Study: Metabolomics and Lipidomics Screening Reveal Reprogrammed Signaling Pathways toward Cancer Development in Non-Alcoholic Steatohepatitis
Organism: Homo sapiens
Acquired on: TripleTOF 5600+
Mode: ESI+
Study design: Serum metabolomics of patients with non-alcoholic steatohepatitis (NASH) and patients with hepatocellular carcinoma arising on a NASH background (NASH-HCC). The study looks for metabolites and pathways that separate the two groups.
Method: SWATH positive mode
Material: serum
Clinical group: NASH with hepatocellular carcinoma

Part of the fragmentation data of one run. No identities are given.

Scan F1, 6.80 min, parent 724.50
- 206.980 : 423
- 617.276 : 834
- 701.141 : 555
- 701.295 : 999
- 701.391 : 496
- 703.342 : 698
- 705.312 : 442
- 707.429 : 664
- 710.280 : 447
- 711.352 : 814
- 719.378 : 814
- 720.358 : 421
- 721.373 : 590
- 722.404 : 448

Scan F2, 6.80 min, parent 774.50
- 617.290 : 333
- 752.260 : 292
- 755.370 : 332
- 756.511 : 366
- 758.226 : 961
- 760.206 : 759
- 761.252 : 999
- 763.290 : 478
- 764.222 : 480
- 765.426 : 388
- 769.387 : 299
- 769.473 : 369
- 770.335 : 280
- 771.396 : 520

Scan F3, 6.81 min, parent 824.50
- 206.983 : 629
- 696.470 : 576
- 766.378 : 639
- 803.332 : 736
- 804.689 : 737
- 806.489 : 574
- 809.154 : 821
- 809.423 : 579
- 810.484 : 986
- 817.229 : 912
- 817.290 : 789
- 818.226 : 578
- 818.767 : 578
- 818.901 : 999

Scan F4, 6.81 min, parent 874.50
- 551.476 : 493
- 579.525 : 393
- 586.489 : 342
- 633.251 : 444
- 855.643 : 341
- 860.330 : 518
- 860.427 : 616
- 861.521 : 653
- 862.336 : 411
- 863.236 : 823
- 864.286 : 999
- 868.312 : 619
- 869.417 : 520
- 871.212 : 450

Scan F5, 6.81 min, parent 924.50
- 206.982 : 509
- 858.284 : 482
- 905.494 : 637
- 905.860 : 535
- 906.216 : 644
- 906.279 : 497
- 908.265 : 891
- 908.667 : 496
- 910.244 : 429
- 915.162 : 782
- 916.209 : 498
- 916.397 : 498
- 920.557 : 499
- 921.346 : 999

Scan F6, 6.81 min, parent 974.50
- 112.893 : 361
- 950.731 : 425
- 952.452 : 999
- 955.221 : 466
- 958.781 : 539
- 959.017 : 386
- 960.443 : 540
- 961.546 : 386
- 962.952 : 464
- 967.193 : 350
- 967.291 : 310
- 967.502 : 310
- 971.204 : 310
- 974.499 : 699

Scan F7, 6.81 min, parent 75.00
- 53.001 : 103
- 55.054 : 70
- 56.048 : 71
- 58.031 : 40
- 58.865 : 33
- 59.048 : 999
- 60.046 : 91
- 61.039 : 107
- 65.038 : 72
- 69.044 : 144
- 70.064 : 44

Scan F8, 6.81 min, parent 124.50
- 58.029 : 145
- 58.065 : 690
- 59.050 : 140
- 59.071 : 233
- 65.039 : 154
- 70.065 : 225
- 72.081 : 77
- 73.065 : 111
- 91.055 : 77
- 114.091 : 646
- 118.087 : 999
- 120.088 : 71
- 121.029 : 100
- 122.096 : 73

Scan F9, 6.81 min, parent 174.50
- 77.038 : 287
- 120.079 : 406
- 126.091 : 324
- 128.107 : 420
- 135.042 : 765
- 142.068 : 299
- 144.063 : 301
- 146.055 : 295
- 149.023 : 606
- 157.099 : 385
- 158.102 : 292
- 162.111 : 999
- 163.040 : 297
- 170.095 : 344

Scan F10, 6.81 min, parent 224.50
- 85.028 : 533
- 103.052 : 267
- 118.065 : 272
- 120.080 : 686
- 136.078 : 286
- 146.061 : 515
- 149.023 : 852
- 159.065 : 692
- 188.071 : 546
- 189.089 : 301
- 205.159 : 999
- 207.113 : 936
- 217.110 : 278
- 220.183 : 367

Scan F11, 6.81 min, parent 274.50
- 89.060 : 72
- 120.080 : 105
- 121.028 : 34
- 133.086 : 101
- 136.061 : 101
- 149.024 : 999
- 150.025 : 95
- 161.099 : 32
- 166.086 : 79
- 177.112 : 49
- 195.121 : 31
- 205.085 : 95
- 239.148 : 38
- 257.186 : 39

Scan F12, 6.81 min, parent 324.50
- 89.060 : 411
- 103.040 : 308
- 133.087 : 362
- 207.124 : 302
- 251.152 : 281
- 265.132 : 373
- 283.177 : 669
- 297.159 : 634
- 305.159 : 668
- 311.137 : 397
- 315.134 : 242
- 319.142 : 258
- 321.134 : 999
- 322.140 : 245

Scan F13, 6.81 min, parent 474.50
- 184.076 : 609
- 185.079 : 129
- 207.031 : 84
- 278.118 : 244
- 341.018 : 178
- 369.126 : 82
- 429.086 : 143
- 430.092 : 78
- 445.121 : 189
- 446.122 : 113
- 454.149 : 999
- 455.154 : 281
- 465.183 : 83
- 467.196 : 128

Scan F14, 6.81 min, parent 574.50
- 371.228 : 718
- 385.209 : 271
- 409.192 : 219
- 417.215 : 242
- 555.290 : 186
- 556.292 : 313
- 557.273 : 164
- 559.254 : 198
- 560.257 : 223
- 561.270 : 572
- 564.289 : 999
- 565.292 : 181
- 569.240 : 322
- 571.239 : 194

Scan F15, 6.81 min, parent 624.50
- 355.066 : 606
- 356.073 : 185
- 594.242 : 176
- 601.215 : 267
- 610.181 : 999
- 611.188 : 593
- 611.271 : 500
- 612.179 : 517
- 612.279 : 233
- 613.187 : 281
- 616.370 : 662
- 617.268 : 282
- 617.375 : 199
- 618.320 : 227

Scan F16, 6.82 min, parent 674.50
- 206.978 : 303
- 341.015 : 227
- 355.070 : 214
- 653.346 : 398
- 654.332 : 999
- 655.329 : 357
- 656.359 : 946
- 658.345 : 299
- 660.313 : 216
- 667.353 : 318
- 668.332 : 268
- 669.334 : 225
- 670.332 : 327
- 672.344 : 688

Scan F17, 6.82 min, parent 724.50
- 206.981 : 842
- 435.198 : 496
- 617.302 : 593
- 693.329 : 548
- 701.332 : 712
- 701.590 : 630
- 705.133 : 473
- 707.185 : 598
- 713.381 : 476
- 715.263 : 477
- 716.311 : 999
- 717.188 : 398
- 718.342 : 637
- 719.380 : 799

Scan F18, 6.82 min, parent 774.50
- 751.274 : 387
- 753.384 : 432
- 754.295 : 474
- 755.385 : 412
- 758.237 : 999
- 759.229 : 760
- 759.413 : 477
- 760.226 : 806
- 761.242 : 544
- 763.335 : 630
- 764.444 : 348
- 764.632 : 390
- 765.432 : 608
- 766.428 : 390

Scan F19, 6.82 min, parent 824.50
- 206.981 : 872
- 505.072 : 564
- 682.679 : 583
- 804.294 : 870
- 807.372 : 599
- 809.332 : 840
- 809.718 : 635
- 810.423 : 881
- 811.411 : 874
- 813.285 : 999
- 814.233 : 602
- 814.387 : 879
- 817.149 : 638
- 818.277 : 798

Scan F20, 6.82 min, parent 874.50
- 206.983 : 394
- 579.549 : 350
- 748.450 : 232
- 852.663 : 599
- 852.829 : 495
- 856.417 : 375
- 858.410 : 248
- 861.509 : 677
- 862.524 : 477
- 863.299 : 249
- 867.445 : 250
- 869.434 : 999
- 872.377 : 378
- 872.447 : 530

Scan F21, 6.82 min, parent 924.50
- 112.893 : 406
- 206.978 : 431
- 904.814 : 647
- 905.423 : 597
- 906.439 : 497
- 908.451 : 498
- 910.219 : 498
- 910.842 : 501
- 912.423 : 499
- 913.204 : 602
- 914.339 : 999
- 919.376 : 501
- 919.689 : 601
- 922.419 : 502

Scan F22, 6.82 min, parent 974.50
- 206.981 : 397
- 951.099 : 999
- 951.418 : 594
- 952.062 : 331
- 952.436 : 333
- 952.892 : 368
- 953.616 : 295
- 956.741 : 295
- 960.174 : 370
- 961.416 : 559
- 965.370 : 334
- 966.344 : 334
- 971.063 : 394
- 972.584 : 372

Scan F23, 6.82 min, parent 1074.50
- 1055.996 : 496
- 1057.360 : 329
- 1057.611 : 329
- 1060.752 : 740
- 1062.344 : 576
- 1064.748 : 494
- 1065.198 : 577
- 1066.023 : 577
- 1067.367 : 742
- 1067.404 : 412
- 1067.861 : 660
- 1068.110 : 495
- 1068.540 : 624
- 1069.309 : 999

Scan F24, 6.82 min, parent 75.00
- 51.024 : 53
- 53.002 : 102
- 53.039 : 56
- 56.050 : 61
- 58.067 : 34
- 59.050 : 999
- 60.050 : 94
- 61.040 : 243
- 69.046 : 116
- 70.064 : 49

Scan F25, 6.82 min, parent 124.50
- 55.056 : 119
- 58.029 : 153
- 58.065 : 694
- 59.049 : 128
- 59.073 : 281
- 65.040 : 160
- 70.066 : 304
- 73.066 : 153
- 79.055 : 121
- 91.055 : 119
- 93.056 : 107
- 114.092 : 603
- 118.087 : 999
- 121.028 : 106

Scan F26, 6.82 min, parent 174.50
- 70.064 : 269
- 91.054 : 339
- 117.061 : 379
- 120.081 : 366
- 128.109 : 330
- 135.044 : 535
- 135.092 : 288
- 149.024 : 840
- 156.101 : 478
- 157.102 : 463
- 162.112 : 999
- 163.041 : 449
- 163.119 : 480
- 170.098 : 441

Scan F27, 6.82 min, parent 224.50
- 85.028 : 438
- 118.065 : 278
- 120.081 : 669
- 143.075 : 241
- 146.061 : 417
- 149.023 : 916
- 159.065 : 258
- 161.107 : 249
- 165.056 : 234
- 185.081 : 240
- 188.071 : 353
- 205.159 : 999
- 206.164 : 233
- 207.110 : 512

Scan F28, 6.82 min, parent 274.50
- 89.059 : 67
- 120.081 : 117
- 121.028 : 32
- 133.086 : 116
- 136.061 : 80
- 149.023 : 999
- 150.026 : 127
- 161.096 : 38
- 166.087 : 49
- 177.114 : 38
- 205.086 : 85
- 239.149 : 38
- 254.163 : 36
- 255.173 : 33

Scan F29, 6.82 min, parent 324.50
- 103.039 : 264
- 133.086 : 374
- 163.099 : 260
- 207.125 : 281
- 255.116 : 308
- 265.134 : 294
- 273.124 : 297
- 275.111 : 280
- 283.175 : 436
- 297.159 : 626
- 305.161 : 740
- 315.136 : 321
- 319.138 : 524
- 321.133 : 999

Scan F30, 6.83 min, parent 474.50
- 147.063 : 75
- 184.074 : 525
- 185.076 : 101
- 278.117 : 229
- 341.015 : 219
- 429.093 : 113
- 430.095 : 69
- 445.117 : 179
- 446.127 : 103
- 447.122 : 67
- 451.205 : 69
- 454.151 : 999
- 455.153 : 369
- 465.185 : 112
